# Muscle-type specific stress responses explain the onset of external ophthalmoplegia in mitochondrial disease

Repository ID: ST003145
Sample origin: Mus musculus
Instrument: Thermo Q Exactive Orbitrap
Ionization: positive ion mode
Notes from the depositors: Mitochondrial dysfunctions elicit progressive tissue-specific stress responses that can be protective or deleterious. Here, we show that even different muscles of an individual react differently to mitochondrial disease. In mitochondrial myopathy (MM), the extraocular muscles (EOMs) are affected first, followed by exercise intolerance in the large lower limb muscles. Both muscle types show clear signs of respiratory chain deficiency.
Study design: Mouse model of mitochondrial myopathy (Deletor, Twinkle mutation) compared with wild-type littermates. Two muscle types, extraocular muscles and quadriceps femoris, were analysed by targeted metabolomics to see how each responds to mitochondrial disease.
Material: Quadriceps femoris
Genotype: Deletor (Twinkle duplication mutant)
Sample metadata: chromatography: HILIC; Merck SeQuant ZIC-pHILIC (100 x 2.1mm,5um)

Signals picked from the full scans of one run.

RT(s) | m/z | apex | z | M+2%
135 | 133.101 | 4.1e5 | - | -
135 | 314.217 | 3.9e5 | - | -
135 | 298.186 | 3.8e5 | - | -
135 | 203.107 | 3.4e5 | - | -
135 | 339.141 | 2.9e5 | - | -
136 | 336.202 | 1.2e6 | - | -
136 | 254.160 | 8.6e5 | - | -
136 | 223.144 | 7.4e5 | - | -
136 | 485.234 | 7.0e5 | - | -
136 | 248.186 | 6.3e5 | - | -
136 | 220.118 | 5.3e5 | - | -
136 | 151.112 | 5.2e5 | - | -
136 | 223.118 | 4.6e5 | - | -
136 | 178.123 | 4.5e5 | - | -
136 | 262.201 | 3.0e5 | - | -
136 | 97.065 | 2.8e5 | - | -
136 | 203.092 | 2.6e5 | - | -
137 | 157.086 | 2.0e6 | - | -
137 | 490.286 | 1.1e6 | - | -
137 | 202.107 | 1.1e6 | - | -
137 | 341.157 | 9.9e5 | - | -
137 | 149.117 | 8.7e5 | - | -
137 | 237.110 | 8.4e5 | - | -
137 | 232.154 | 7.5e5 | - | -
137 | 181.085 | 6.9e5 | - | -
137 | 226.165 | 6.8e5 | - | -
137 | 165.127 | 5.9e5 | - | -
137 | 323.110 | 4.5e5 | - | -
137 | 257.222 | 4.1e5 | - | -
137 | 245.186 | 3.7e5 | - | -
137 | 259.117 | 3.3e5 | - | -
137 | 257.100 | 3.3e5 | - | -
137 | 276.253 | 3.1e5 | - | -
137 | 144.138 | 2.7e5 | - | -
138 | 139.075 | 9.8e5 | - | -
138 | 268.176 | 9.2e5 | - | -
138 | 146.118 | 8.6e5 | - | -
138 | 349.184 | 5.4e5 | - | -
138 | 287.148 | 5.2e5 | - | -
138 | 218.175 | 5.1e5 | - | -
138 | 322.186 | 5.1e5 | - | -
138 | 189.091 | 4.6e5 | - | -
138 | 260.258 | 4.5e5 | - | -
138 | 73.065 | 4.5e5 | - | -
138 | 129.091 | 4.3e5 | - | -
138 | 236.128 | 4.1e5 | - | -
139 | 210.170 | 1.9e6 | - | -
139 | 208.133 | 1.4e6 | - | -
139 | 155.107 | 1.3e6 | - | -
139 | 196.097 | 1.3e6 | - | -
139 | 224.149 | 1.2e6 | - | -
139 | 164.107 | 1.2e6 | - | -
139 | 184.133 | 1.1e6 | - | -
139 | 327.202 | 1.0e6 | - | -
139 | 190.090 | 1.0e6 | - | -
139 | 197.117 | 1.0e6 | - | -
139 | 223.154 | 1.0e6 | - | -
139 | 150.091 | 9.7e5 | - | -
139 | 182.154 | 9.6e5 | - | -
139 | 212.165 | 9.3e5 | - | -
139 | 180.138 | 9.3e5 | - | -
139 | 173.117 | 9.2e5 | - | -
139 | 292.212 | 8.5e5 | - | -
139 | 117.091 | 7.5e5 | - | -
139 | 217.081 | 6.3e5 | - | -
139 | 207.123 | 6.1e5 | - | -
139 | 190.123 | 6.0e5 | - | -
139 | 199.130 | 5.9e5 | - | -
139 | 136.112 | 5.7e5 | - | -
139 | 175.147 | 5.5e5 | - | -
139 | 196.118 | 5.5e5 | - | -
139 | 230.248 | 5.4e5 | - | -
139 | 327.141 | 5.3e5 | - | -
139 | 59.049 | 5.2e5 | - | -
139 | 179.091 | 5.1e5 | - | -
139 | 170.154 | 4.8e5 | - | -
139 | 343.296 | 4.5e5 | - | -
139 | 211.144 | 4.1e5 | - | -
139 | 175.133 | 4.0e5 | - | -
139 | 273.132 | 3.7e5 | - | -
139 | 148.112 | 3.6e5 | - | -
139 | 113.096 | 2.9e5 | - | -
141 | 292.175 | 1.2e6 | - | -
141 | 140.107 | 9.1e5 | - | -
141 | 176.107 | 6.1e5 | - | -
141 | 253.164 | 5.4e5 | - | -
141 | 228.160 | 4.5e5 | - | -
141 | 103.075 | 3.9e5 | - | -
142 | 135.102 | 2.7e6 | - | -
142 | 446.260 | 2.0e6 | 1 | -
142 | 165.112 | 2.0e6 | - | -
142 | 69.045 | 1.8e6 | - | -
142 | 191.085 | 5.8e5 | - | -
142 | 275.187 | 5.4e5 | - | -
142 | 182.139 | 5.3e5 | - | -
142 | 453.343 | 3.8e5 | - | -
142 | 260.149 | 3.7e5 | - | -
142 | 334.222 | 2.4e5 | - | -
143 | 305.157 | 2.6e6 | - | -
143 | 260.222 | 2.1e6 | - | -
143 | 153.102 | 1.4e6 | - | -
143 | 182.081 | 1.2e6 | - | -
143 | 190.144 | 1.0e6 | - | -
143 | 164.074 | 9.6e5 | - | -
143 | 321.148 | 9.4e5 | - | -
143 | 248.222 | 9.3e5 | - | -
143 | 343.130 | 9.1e5 | - | -
143 | 122.096 | 7.8e5 | - | -
143 | 160.097 | 6.8e5 | - | -
143 | 162.091 | 6.6e5 | - | -
143 | 206.118 | 4.8e5 | - | -
143 | 220.146 | 4.7e5 | - | -
143 | 231.170 | 4.6e5 | - | -
143 | 339.152 | 4.1e5 | - | -
143 | 157.122 | 4.0e5 | - | -
143 | 350.181 | 4.0e5 | - | -
143 | 257.074 | 3.9e5 | - | -
143 | 159.113 | 3.2e5 | - | -
143 | 128.958 | 2.8e5 | - | -
143 | 240.108 | 2.5e5 | - | -
144 | 111.117 | 2.2e6 | - | -
144 | 158.097 | 1.5e6 | - | -
144 | 158.118 | 1.4e6 | - | -
144 | 179.128 | 9.0e5 | - | -
144 | 196.133 | 8.8e5 | - | -
144 | 130.123 | 7.2e5 | - | -
144 | 218.157 | 6.5e5 | - | -
144 | 89.060 | 6.3e5 | - | -
144 | 210.134 | 5.9e5 | - | -
144 | 179.064 | 5.7e5 | - | -
144 | 313.126 | 5.7e5 | - | -
144 | 384.274 | 5.7e5 | - | -
144 | 58.065 | 5.4e5 | - | -
144 | 129.127 | 5.4e5 | - | -
144 | 155.081 | 4.8e5 | - | -
144 | 361.197 | 4.7e5 | - | -
144 | 165.102 | 4.4e5 | - | -
144 | 308.170 | 4.2e5 | - | -
145 | 209.138 | 1.9e6 | - | -
145 | 346.222 | 1.3e6 | - | -
145 | 278.232 | 1.1e6 | - | -
145 | 260.203 | 5.8e5 | - | -
145 | 197.080 | 3.9e5 | - | -
145 | 179.070 | 2.8e5 | - | -
145 | 213.123 | 2.8e5 | - | -
145 | 268.154 | 2.2e5 | - | -
146 | 186.185 | 1.5e6 | - | -
146 | 152.084 | 1.5e6 | - | -
146 | 141.091 | 1.4e6 | - | -
146 | 238.144 | 1.4e6 | - | -
146 | 182.118 | 1.3e6 | - | -
146 | 223.094 | 1.3e6 | - | -
146 | 356.183 | 9.1e5 | - | -
146 | 235.204 | 6.8e5 | - | -
146 | 291.145 | 6.3e5 | - | -
146 | 238.157 | 6.2e5 | - | -
146 | 159.102 | 6.0e5 | - | -
146 | 141.066 | 5.7e5 | - | -
146 | 65.019 | 4.7e5 | - | -
146 | 136.076 | 4.5e5 | - | -
146 | 360.274 | 4.2e5 | - | -
146 | 248.141 | 3.8e5 | - | -
146 | 134.096 | 3.7e5 | - | -
146 | 276.181 | 3.4e5 | - | -
146 | 117.102 | 2.3e5 | - | -
148 | 166.086 | 2.7e6 | - | -
148 | 183.102 | 2.7e6 | - | -
148 | 275.110 | 2.7e6 | - | -
148 | 88.076 | 2.6e6 | - | -
148 | 169.086 | 2.6e6 | - | -
148 | 188.128 | 2.6e6 | - | -
148 | 167.107 | 2.5e6 | - | -
148 | 319.137 | 2.4e6 | - | -
148 | 209.078 | 2.4e6 | - | -
148 | 89.060 | 2.4e6 | - | -
148 | 402.213 | 2.4e6 | 1 | -
148 | 133.086 | 2.3e6 | - | -
148 | 180.102 | 2.2e6 | - | -
148 | 301.119 | 2.2e6 | - | -
148 | 177.112 | 2.1e6 | - | -
148 | 190.107 | 1.9e6 | - | -
148 | 156.102 | 1.9e6 | - | -
148 | 214.141 | 1.8e6 | - | -
148 | 139.087 | 1.8e6 | - | -
148 | 221.170 | 1.8e6 | 2 | -
148 | 225.110 | 1.8e6 | - | -
148 | 165.091 | 1.7e6 | - | -
148 | 174.113 | 1.6e6 | - | -
148 | 215.139 | 1.6e6 | - | -
148 | 168.102 | 1.5e6 | - | -
148 | 332.243 | 1.5e6 | - | -
148 | 310.178 | 1.4e6 | 1 | -
148 | 288.217 | 1.3e6 | - | -
148 | 279.138 | 1.3e6 | - | -
148 | 297.155 | 1.3e6 | - | -
148 | 401.114 | 1.3e6 | - | -
148 | 210.111 | 1.2e6 | - | -
148 | 208.064 | 1.2e6 | - | -
148 | 363.162 | 1.1e6 | - | -
148 | 144.066 | 1.0e6 | - | -
148 | 152.071 | 1.0e6 | - | -
148 | 211.094 | 9.9e5 | - | -
148 | 203.139 | 9.6e5 | - | -
148 | 191.091 | 9.5e5 | - | -
148 | 548.202 | 9.5e5 | - | -
148 | 148.076 | 9.2e5 | - | -
148 | 154.081 | 8.9e5 | - | -
148 | 198.149 | 8.7e5 | - | -
148 | 147.092 | 8.6e5 | - | -
148 | 185.092 | 8.6e5 | - | -
148 | 127.075 | 8.6e5 | - | -
148 | 220.154 | 8.1e5 | - | -
148 | 286.201 | 8.0e5 | - | -
148 | 152.128 | 7.7e5 | - | -
148 | 134.073 | 7.6e5 | - | -
148 | 137.096 | 7.6e5 | - | -
148 | 59.049 | 7.6e5 | - | -
148 | 201.123 | 7.5e5 | - | -
148 | 116.071 | 7.3e5 | - | -
148 | 172.097 | 7.1e5 | - | -
148 | 183.113 | 7.1e5 | - | -
148 | 290.233 | 7.0e5 | - | -
148 | 200.128 | 7.0e5 | - | -
148 | 225.073 | 7.0e5 | - | -
148 | 288.133 | 7.0e5 | - | -
148 | 208.097 | 6.9e5 | - | -
148 | 229.105 | 6.8e5 | - | -
148 | 143.107 | 6.7e5 | - | -
148 | 178.086 | 6.6e5 | - | -
148 | 137.133 | 6.6e5 | - | -
148 | 160.133 | 6.6e5 | - | -
148 | 128.071 | 6.3e5 | - | -
148 | 168.138 | 6.3e5 | - | -
148 | 289.138 | 6.3e5 | - | -
148 | 198.113 | 6.2e5 | - | -
148 | 155.118 | 6.0e5 | - | -
148 | 182.048 | 5.8e5 | - | -
148 | 311.120 | 5.7e5 | - | -
148 | 169.097 | 5.6e5 | - | -
148 | 154.086 | 5.5e5 | - | -
148 | 310.222 | 5.4e5 | - | -
148 | 185.129 | 5.4e5 | - | -
148 | 143.070 | 5.3e5 | - | -
148 | 236.033 | 5.3e5 | - | -
148 | 280.140 | 5.3e5 | - | -
148 | 299.110 | 5.2e5 | - | -
148 | 184.097 | 5.1e5 | - | -
148 | 257.100 | 4.9e5 | - | -
148 | 126.091 | 4.9e5 | - | -
148 | 416.212 | 4.7e5 | - | -
148 | 154.123 | 4.7e5 | - | -
148 | 220.191 | 4.5e5 | - | -
148 | 164.071 | 4.4e5 | - | -
148 | 235.921 | 4.2e5 | - | -
148 | 95.086 | 4.1e5 | - | -
148 | 178.108 | 3.6e5 | - | -
148 | 163.123 | 3.6e5 | - | -
148 | 56.050 | 3.2e5 | - | -
148 | 297.145 | 3.2e5 | - | -
148 | 240.123 | 3.1e5 | - | -
148 | 202.114 | 2.3e5 | - | -
149 | 144.102 | 8.4e5 | - | -
149 | 226.129 | 8.3e5 | - | -
149 | 149.074 | 7.6e5 | - | -
149 | 186.113 | 7.4e5 | - | -
149 | 304.212 | 5.6e5 | - | -
149 | 104.008 | 4.7e5 | - | -
149 | 285.094 | 3.8e5 | - | -
149 | 134.118 | 3.6e5 | - | -
149 | 423.096 | 3.3e5 | - | -
149 | 81.070 | 3.3e5 | - | -
150 | 104.071 | 2.0e6 | - | -
150 | 231.084 | 1.3e6 | - | -
150 | 234.077 | 1.0e6 | - | -
150 | 115.095 | 7.9e5 | - | -
150 | 116.107 | 7.0e5 | - | -
150 | 174.091 | 5.4e5 | - | -
150 | 176.038 | 4.8e5 | - | -
150 | 129.091 | 4.6e5 | - | -
150 | 245.100 | 3.1e5 | - | -
150 | 151.112 | 1.9e5 | - | -
150 | 256.059 | 1.6e5 | - | -
151 | 209.102 | 2.0e6 | 1 | -
151 | 358.918 | 7.4e5 | - | -
151 | 144.081 | 3.5e5 | - | -
151 | 129.110 | 3.1e5 | - | -
151 | 372.186 | 3.0e5 | - | -
151 | 138.055 | 2.3e5 | - | -
151 | 336.326 | 1.5e5 | - | -
152 | 232.227 | 5.8e5 | - | -
152 | 442.901 | 4.2e5 | - | -
152 | 168.938 | 1.6e5 | - | -
152 | 226.180 | 1.5e5 | - | -
152 | 211.152 | 1.4e5 | - | -
153 | 168.123 | 2.7e6 | 1 | -
153 | 100.076 | 2.3e6 | 1 | -
153 | 224.128 | 1.8e6 | - | -
153 | 74.060 | 1.3e6 | - | -
153 | 203.223 | 5.2e5 | - | -
153 | 283.140 | 4.6e5 | - | -
153 | 247.174 | 3.2e5 | - | -
153 | 148.043 | 3.0e5 | - | -
153 | 218.299 | 2.0e5 | - | -
153 | 209.973 | 1.8e5 | - | -
153 | 130.065 | 1.8e5 | - | -
153 | 137.046 | 1.8e5 | - | -
155 | 124.076 | 1.6e6 | 1 | -
155 | 218.201 | 8.2e5 | - | -
155 | 218.220 | 6.0e5 | - | -
155 | 218.226 | 3.1e5 | - | -
155 | 136.076 | 3.1e5 | - | -
155 | 132.077 | 3.0e5 | - | -
155 | 137.071 | 2.8e5 | - | -
155 | 140.071 | 2.5e5 | - | -
155 | 188.027 | 1.6e5 | - | -
155 | 148.061 | 1.3e5 | - | -
155 | 105.074 | 1.3e5 | - | -
156 | 128.949 | 6.6e5 | - | -
156 | 219.209 | 4.6e5 | - | -
156 | 111.092 | 1.7e5 | - | -
156 | 127.075 | 1.4e5 | - | -
157 | 274.936 | 1.2e6 | - | -
157 | 548.865 | 6.7e5 | - | -
157 | 194.085 | 6.6e5 | - | -
157 | 128.958 | 6.5e5 | - | -
157 | 222.112 | 6.4e5 | - | -
157 | 200.201 | 5.1e5 | - | -
157 | 172.116 | 3.4e5 | - | -
157 | 60.045 | 3.2e5 | - | -
157 | 263.082 | 2.6e5 | - | -
157 | 82.065 | 2.5e5 | - | -
157 | 176.165 | 2.4e5 | - | -
157 | 136.062 | 2.0e5 | - | -
158 | 210.149 | 6.9e5 | - | -
158 | 160.076 | 2.3e5 | - | -
158 | 322.141 | 2.1e5 | - | -
158 | 164.930 | 1.9e5 | - | -
158 | 104.107 | 1.8e5 | - | -
158 | 150.055 | 1.4e5 | - | -
158 | 148.039 | 1.3e5 | - | -
158 | 255.065 | 1.3e5 | - | -
158 | 192.138 | 1.3e5 | - | -
159 | 70.065 | 3.8e5 | - | -
159 | 110.096 | 2.4e5 | - | -
159 | 146.980 | 1.7e5 | - | -
159 | 298.922 | 1.2e5 | - | -
160 | 298.097 | 1.5e6 | 1 | -
160 | 132.102 | 8.2e5 | - | -
160 | 134.081 | 6.8e5 | - | -
160 | 244.154 | 5.9e5 | - | -
160 | 203.008 | 4.0e5 | - | -
160 | 218.197 | 2.6e5 | - | -
160 | 167.154 | 1.6e5 | - | -
162 | 69.070 | 1.7e6 | 1 | -
162 | 226.084 | 1.4e6 | 1 | -
162 | 110.060 | 1.3e6 | - | -
162 | 59.061 | 1.0e6 | - | -
162 | 102.091 | 1.0e6 | - | -
162 | 72.081 | 4.8e5 | - | -
162 | 133.076 | 4.0e5 | - | -
162 | 112.087 | 3.2e5 | - | -
162 | 146.060 | 2.8e5 | - | -
162 | 295.140 | 2.0e5 | - | -
162 | 99.092 | 1.8e5 | - | -
162 | 124.087 | 1.7e5 | - | -
162 | 191.111 | 1.3e5 | - | -
162 | 101.071 | 1.3e5 | - | -
163 | 125.071 | 4.1e5 | - | -
163 | 632.847 | 3.2e5 | - | -
163 | 115.123 | 2.6e5 | - | -
163 | 186.912 | 1.5e5 | - | -
164 | 464.883 | 1.2e6 | - | -
164 | 508.847 | 2.0e5 | - | -
164 | 199.037 | 1.4e5 | - | -
165 | 113.107 | 3.9e5 | - | -
166 | 106.972 | 2.9e6 | - | -
166 | 212.936 | 2.7e6 | - | -
166 | 380.900 | 2.4e6 | - | -
166 | 134.081 | 7.1e5 | - | -
166 | 147.998 | 5.3e5 | - | -
166 | 171.063 | 5.3e5 | - | -
166 | 446.846 | 4.8e5 | - | -
166 | 131.070 | 2.4e5 | - | -
166 | 314.903 | 1.9e5 | - | -
166 | 166.108 | 1.6e5 | - | -
166 | 244.035 | 1.6e5 | - | -
166 | 193.108 | 1.4e5 | - | -
166 | 158.165 | 1.3e5 | - | -
166 | 140.070 | 1.3e5 | - | -
167 | 402.882 | 1.6e6 | - | -
167 | 380.875 | 1.0e6 | - | -
167 | 129.957 | 1.0e6 | - | -
167 | 424.864 | 6.8e5 | - | -
167 | 128.949 | 6.7e5 | - | -
167 | 358.893 | 4.7e5 | - | -
167 | 258.170 | 3.6e5 | - | -
167 | 207.134 | 3.1e5 | - | -
167 | 144.982 | 2.6e5 | - | -
167 | 266.139 | 1.7e5 | - | -
167 | 210.197 | 1.6e5 | - | -
